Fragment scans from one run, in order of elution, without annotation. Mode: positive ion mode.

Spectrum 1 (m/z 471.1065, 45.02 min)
116.056	80%
172.115	85%
172.141	67%
206.046	65%
255.099	75%
365.257	47%
385.286	42%
401.319	67%
414.973	45%
429.016	71%
448.276	56%
459.247	69%
467.994	40%
469.350	100%

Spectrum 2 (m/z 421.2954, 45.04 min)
136.927	38%
175.144	11%
261.227	38%
339.301	25%
373.965	19%
419.278	26%
419.335	29%
421.299	100%

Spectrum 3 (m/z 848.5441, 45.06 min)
146.982	100%
184.072	31%
375.898	19%
597.478	28%
598.484	21%
721.495	28%
780.544	40%
781.552	22%
782.574	21%
844.550	21%
844.608	20%
845.542	20%
846.564	24%
848.543	54%

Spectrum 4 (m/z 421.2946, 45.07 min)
163.172	20%
165.159	28%
169.993	30%
267.122	16%
290.861	18%
419.289	34%
419.324	40%
421.289	100%

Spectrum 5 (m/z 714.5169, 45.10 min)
109.102	34%
146.978	100%
148.986	40%
151.115	40%
184.067	78%
225.210	35%
306.276	36%
413.205	32%
419.278	36%
509.466	36%
510.460	42%
578.696	32%
655.471	35%
711.567	32%

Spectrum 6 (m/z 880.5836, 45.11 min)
109.951	28%
163.149	31%
191.119	26%
461.311	25%
462.303	27%
464.224	27%
503.307	28%
565.607	27%
624.534	27%
698.509	44%
700.543	31%
781.470	25%
876.691	26%
880.575	100%

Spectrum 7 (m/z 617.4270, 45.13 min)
211.100	10%
233.170	12%
257.081	11%
371.328	13%
378.014	11%
395.402	17%
438.267	19%
545.376	15%
571.415	13%
613.911	13%
615.291	14%
615.509	22%
615.579	13%
617.427	100%

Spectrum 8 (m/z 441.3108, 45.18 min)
326.792	65%
343.990	100%
371.175	88%
429.094	77%
436.449	42%
437.413	37%

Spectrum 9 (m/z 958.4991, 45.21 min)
146.980	37%
165.093	34%
258.822	34%
578.366	36%
599.511	47%
695.458	59%
754.539	100%
755.541	34%
780.529	33%
781.519	33%
822.529	35%
828.557	49%
896.530	34%
955.693	34%

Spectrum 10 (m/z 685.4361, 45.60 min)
98.935	9%
146.983	10%
219.141	13%
294.941	18%
311.311	10%
320.187	14%
387.236	19%
453.767	8%
466.795	9%
523.478	8%
534.321	10%
608.352	11%
621.428	7%
685.434	100%

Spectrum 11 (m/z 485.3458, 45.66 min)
267.111	70%
377.371	100%
398.462	35%
447.681	70%
459.298	91%
482.260	39%
483.392	85%

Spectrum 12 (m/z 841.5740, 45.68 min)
146.982	31%
162.954	44%
184.073	66%
597.498	32%
645.482	100%
769.469	70%
785.437	38%
786.440	56%
786.566	36%
828.552	63%
829.543	62%
838.623	41%
838.731	35%
841.583	55%

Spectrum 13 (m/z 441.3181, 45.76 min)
97.013	100%
107.086	59%
189.169	100%
245.192	49%
365.320	64%
381.081	29%
425.382	56%

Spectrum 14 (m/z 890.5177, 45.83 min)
146.977	70%
184.086	30%
499.337	28%
571.468	56%
572.473	35%
573.485	27%
645.479	71%
695.458	51%
754.533	100%
755.534	54%
769.559	45%
822.556	32%
823.525	38%
828.534	37%

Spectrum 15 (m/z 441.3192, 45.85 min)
133.094	43%
147.077	20%
163.108	33%
164.146	45%
189.169	37%
203.182	38%
215.182	33%
218.197	18%
283.240	21%
295.252	24%
400.344	29%
439.054	26%
439.241	20%
441.321	100%

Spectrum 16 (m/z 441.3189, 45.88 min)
149.139	49%
191.069	44%
215.185	32%
255.207	41%
383.344	30%
437.106	11%
441.324	100%

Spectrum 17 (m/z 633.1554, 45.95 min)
264.299	28%
362.908	28%
388.226	35%
430.954	40%
490.806	34%
495.456	33%
518.304	26%
568.363	42%
587.440	26%
597.473	34%
630.537	30%
631.401	30%
631.443	100%
633.151	48%

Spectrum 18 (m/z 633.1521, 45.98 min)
117.084	31%
264.276	22%
298.799	23%
313.191	22%
331.193	28%
382.808	38%
407.189	28%
415.269	42%
430.905	25%
567.927	27%
629.325	25%
629.419	24%
631.454	95%
633.148	100%

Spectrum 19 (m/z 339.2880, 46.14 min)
132.089	57%
135.001	100%
240.144	86%
275.150	71%

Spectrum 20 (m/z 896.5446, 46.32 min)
146.978	37%
147.118	23%
623.513	39%
645.490	62%
646.481	44%
647.506	25%
649.527	29%
769.478	78%
770.492	40%
771.497	32%
773.493	23%
828.544	62%
829.542	39%
896.536	100%

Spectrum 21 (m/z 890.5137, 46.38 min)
146.980	39%
262.251	39%
440.237	28%
571.463	55%
571.500	34%
645.476	28%
695.466	40%
754.540	100%
755.532	53%
755.540	45%
756.588	30%
769.486	43%
822.534	47%
828.554	44%

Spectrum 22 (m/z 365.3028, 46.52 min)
110.102	16%
147.116	18%
187.116	21%
226.946	31%
279.196	14%
343.357	3%
363.232	13%
363.306	24%
365.300	100%

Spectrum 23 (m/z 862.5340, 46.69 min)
146.985	89%
184.074	53%
207.994	84%
598.478	53%
676.528	56%
754.536	82%
780.549	51%
822.539	100%
828.546	57%
855.531	51%
858.585	89%
859.540	52%
859.595	71%
860.610	82%

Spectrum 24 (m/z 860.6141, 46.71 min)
146.982	100%
572.461	37%
672.509	29%
673.511	51%
674.513	31%
674.562	32%
675.525	37%
695.458	36%
754.523	52%
755.530	35%
822.517	36%
823.523	31%
856.578	73%
857.576	65%

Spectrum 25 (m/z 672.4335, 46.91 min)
171.120	70%
194.995	59%
309.251	57%
339.051	51%
357.150	49%
383.305	61%
468.320	52%
516.218	55%
612.383	54%
642.929	78%
668.987	51%
669.291	58%
669.965	71%
672.430	100%

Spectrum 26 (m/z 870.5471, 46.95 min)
146.979	100%
226.940	36%
226.959	33%
575.493	28%
623.503	31%
695.454	29%
721.478	38%
754.535	76%
822.512	40%
823.521	33%
848.530	44%
854.569	29%
854.605	32%
867.584	29%

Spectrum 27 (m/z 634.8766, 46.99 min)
146.976	35%
158.959	46%
159.982	29%
226.950	100%
227.958	28%
228.956	26%
305.890	35%
357.892	28%
362.925	51%
498.888	29%
573.395	29%
598.398	29%
632.496	25%
633.349	25%

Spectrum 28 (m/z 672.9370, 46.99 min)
90.980	26%
146.981	18%
158.965	21%
184.074	16%
213.106	18%
226.952	30%
246.968	18%
310.204	19%
360.719	26%
537.935	18%
543.173	16%
650.420	21%
669.725	18%
672.940	100%

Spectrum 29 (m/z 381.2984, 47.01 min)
142.934	6%
175.030	8%
181.205	4%
242.933	7%
301.067	4%
304.232	4%
325.229	6%
342.232	4%
379.254	22%
381.293	100%

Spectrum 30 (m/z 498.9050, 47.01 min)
156.017	18%
158.958	37%
226.949	100%
228.949	23%
239.145	26%
294.945	18%
362.921	36%
363.934	15%
430.912	20%
475.403	21%
478.668	17%
496.255	20%
496.299	24%
497.357	34%

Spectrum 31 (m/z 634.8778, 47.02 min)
158.963	46%
159.969	29%
187.071	30%
226.949	87%
233.169	28%
275.109	26%
294.936	52%
304.742	28%
362.927	53%
397.221	32%
430.910	100%
508.292	27%
631.426	27%
632.434	53%

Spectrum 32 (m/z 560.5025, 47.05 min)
90.982	40%
135.016	54%
158.987	41%
160.966	42%
216.917	43%
226.949	66%
313.243	28%
330.924	49%
515.314	38%
525.329	39%
557.456	50%
558.360	29%
558.440	31%
560.496	100%

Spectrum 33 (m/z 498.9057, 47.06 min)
158.965	45%
226.946	100%
226.998	51%
242.949	18%
362.957	20%
371.155	18%
388.343	23%
428.311	19%
455.210	26%
458.393	22%
496.561	15%
496.801	16%
497.381	27%
498.899	16%

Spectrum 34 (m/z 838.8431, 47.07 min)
146.980	100%
184.071	71%
185.072	33%
226.949	94%
597.493	39%
654.614	40%
754.538	33%
755.520	42%
780.550	41%
822.509	44%
823.514	55%
834.589	45%
835.575	41%
836.631	36%

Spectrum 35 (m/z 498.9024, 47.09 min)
84.043	22%
158.963	51%
226.952	100%
227.945	13%
294.944	17%
298.922	15%
362.926	29%
371.190	18%
428.386	12%
429.160	15%
430.913	19%
455.339	13%
496.332	16%
497.375	17%

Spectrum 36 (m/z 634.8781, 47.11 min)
158.966	53%
208.880	21%
226.953	100%
227.952	20%
242.920	21%
294.939	18%
301.228	18%
322.966	22%
362.929	76%
430.916	84%
435.231	19%
551.190	19%
598.410	21%
632.423	31%

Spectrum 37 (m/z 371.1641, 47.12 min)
343.845	16%
360.792	12%
368.428	22%
369.233	28%
369.291	21%
369.428	21%
371.168	100%

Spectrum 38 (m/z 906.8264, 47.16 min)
146.980	28%
226.952	60%
226.983	34%
362.929	44%
430.919	69%
572.457	30%
634.874	28%
696.454	37%
702.866	27%
754.531	100%
755.541	42%
771.504	42%
780.549	40%
822.517	33%

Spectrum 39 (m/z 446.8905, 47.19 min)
106.957	15%
189.939	15%
226.952	21%
242.925	29%
244.935	14%
245.729	15%
276.157	15%
295.936	17%
381.296	100%
382.302	59%
403.273	22%
405.221	13%
444.793	13%
445.345	12%

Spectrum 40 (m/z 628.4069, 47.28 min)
146.974	23%
158.961	17%
226.949	25%
362.924	35%
388.243	15%
430.942	20%
431.913	17%
446.893	14%
560.508	59%
561.481	27%
572.523	15%
623.516	16%
625.493	14%
628.407	100%

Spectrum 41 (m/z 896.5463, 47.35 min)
146.980	79%
226.944	57%
242.918	49%
378.904	49%
571.472	76%
627.525	66%
645.492	62%
647.493	85%
754.530	54%
769.459	62%
773.510	74%
822.525	63%
829.557	94%
832.586	100%

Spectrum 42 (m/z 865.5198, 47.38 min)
146.982	100%
549.469	28%
571.467	32%
572.457	28%
597.465	58%
722.475	28%
754.540	51%
755.525	29%
780.554	65%
781.559	28%
796.536	46%
822.523	67%
823.503	36%
862.531	37%

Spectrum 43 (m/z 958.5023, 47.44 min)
146.980	26%
286.992	28%
571.466	48%
572.466	36%
696.456	30%
754.533	50%
755.538	100%
756.535	37%
780.568	44%
820.539	23%
822.517	74%
823.529	56%
824.532	26%
958.497	51%

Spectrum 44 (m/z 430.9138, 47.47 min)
151.863	9%
158.961	26%
158.983	21%
185.151	11%
226.950	100%
365.215	13%
372.252	9%
429.298	17%
429.333	16%

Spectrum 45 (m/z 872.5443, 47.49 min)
146.981	100%
242.926	57%
525.641	50%
575.512	53%
695.465	57%
754.533	54%
756.532	48%
780.546	66%
822.506	77%
823.513	56%
848.529	51%
849.537	95%
870.530	50%
872.542	63%

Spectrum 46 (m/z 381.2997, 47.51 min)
174.937	64%
177.095	22%
226.945	52%
243.940	27%
245.103	32%
381.299	100%

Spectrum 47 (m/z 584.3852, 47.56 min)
158.960	38%
226.946	36%
227.942	32%
242.923	30%
294.947	39%
362.934	34%
378.894	35%
378.921	44%
446.887	37%
449.345	35%
501.358	32%
570.007	45%
582.479	32%
584.381	100%

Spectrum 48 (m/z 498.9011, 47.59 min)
158.966	58%
184.066	30%
202.942	34%
224.919	34%
226.948	100%
282.121	30%
332.929	29%
373.298	34%
384.760	30%
436.912	31%
466.311	30%
476.339	30%
496.317	65%
496.857	33%

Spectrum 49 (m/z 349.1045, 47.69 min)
205.034	53%
217.056	44%
264.886	64%
272.907	42%
285.064	44%
288.897	40%
294.882	40%
314.906	44%
315.137	41%
315.333	47%
330.128	100%
331.921	42%
332.900	45%
339.134	70%

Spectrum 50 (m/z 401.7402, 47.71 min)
163.010	40%
184.073	39%
192.956	60%
303.191	39%
311.189	67%
313.202	100%
319.194	41%
337.200	95%
339.213	53%
343.193	48%
348.125	65%
349.107	66%
360.239	44%
361.197	45%

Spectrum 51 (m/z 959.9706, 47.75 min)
104.109	24%
307.025	22%
477.176	21%
640.875	26%
643.288	21%
673.343	21%
761.182	22%
764.384	25%
797.678	31%
830.925	27%
865.110	25%
892.598	22%
921.522	25%
959.966	100%

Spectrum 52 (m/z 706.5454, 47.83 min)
165.100	17%
184.073	100%
185.076	15%
186.079	18%
275.979	15%
581.278	21%
591.239	15%
623.750	16%
640.734	17%
653.486	17%
687.382	19%
690.174	14%
703.594	26%
706.552	22%

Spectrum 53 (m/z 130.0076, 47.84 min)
82.853	74%
87.963	54%
110.007	31%
116.934	100%

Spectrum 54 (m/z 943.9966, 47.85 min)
107.971	44%
294.978	32%
614.295	32%
732.534	34%
745.143	30%
757.160	38%
803.559	34%
822.206	33%
835.533	30%
848.649	58%
877.683	35%
904.715	40%
908.961	41%
943.993	100%

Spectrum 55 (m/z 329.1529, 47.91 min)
254.905	52%
256.897	51%
263.907	100%
271.921	44%
272.124	51%
283.086	49%
290.102	45%
292.906	42%
296.877	48%
296.942	42%
297.738	45%
306.917	44%
308.886	47%
326.236	43%

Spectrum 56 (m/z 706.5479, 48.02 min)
80.973	22%
92.973	21%
183.971	21%
184.070	100%
185.078	24%
365.105	21%
398.310	25%
496.319	20%
534.081	24%
632.891	20%
649.213	24%
663.953	22%
677.197	26%
691.078	25%

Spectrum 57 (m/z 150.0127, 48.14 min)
89.968	37%
92.068	37%
110.009	46%
110.062	33%
110.979	50%
117.985	50%
121.003	41%
125.986	47%
128.050	40%
130.013	56%
134.941	100%
134.973	45%
135.991	39%
141.056	35%

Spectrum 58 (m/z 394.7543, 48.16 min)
200.965	36%
313.208	52%
317.190	28%
318.882	28%
335.902	29%
347.213	30%
354.820	29%
358.858	36%
359.812	27%
360.852	33%
369.277	29%
371.274	36%
377.016	30%
377.898	100%

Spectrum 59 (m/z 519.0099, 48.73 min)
384.849	36%
407.855	48%
456.830	40%
462.885	41%
473.828	35%
482.812	37%
483.980	34%
489.487	35%
492.724	40%
494.483	35%
498.481	77%
499.016	36%
507.498	100%
510.493	33%

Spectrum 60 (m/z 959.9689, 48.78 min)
200.141	12%
658.706	8%
776.387	8%
797.680	8%
816.627	11%
837.862	12%
841.262	10%
880.755	16%
890.572	8%
907.924	18%
910.562	13%
927.029	10%
930.404	12%
959.969	100%

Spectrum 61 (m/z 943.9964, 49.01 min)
213.119	21%
317.967	20%
424.240	24%
463.240	24%
735.728	18%
737.596	21%
793.322	23%
798.303	34%
817.099	35%
823.597	19%
876.646	19%
881.563	28%
940.457	20%
943.987	100%

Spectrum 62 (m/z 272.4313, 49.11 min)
73.914	35%
134.943	38%
190.940	36%
198.930	55%
201.920	35%
204.877	46%
209.953	52%
216.943	34%
222.942	39%
227.235	40%
230.992	39%
234.950	100%
238.925	42%
239.928	43%

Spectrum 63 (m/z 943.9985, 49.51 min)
104.052	66%
246.112	79%
301.040	96%
456.247	100%
544.303	96%
568.528	74%
586.278	94%
677.392	94%
842.640	68%
842.853	70%
862.636	74%
890.577	74%
903.148	72%
940.932	79%

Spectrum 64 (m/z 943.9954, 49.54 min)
449.169	24%
493.669	24%
637.742	23%
755.147	19%
764.113	24%
805.747	26%
813.635	17%
817.724	18%
838.633	28%
858.641	28%
889.699	19%
905.809	26%
923.659	18%
943.986	100%

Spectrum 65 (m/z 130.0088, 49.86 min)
49.670	82%
106.497	100%
107.979	86%
118.000	78%

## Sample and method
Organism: Mus musculus
Instrument: maXis
Material: brain
Title: Autism MIA mouse model 20140808
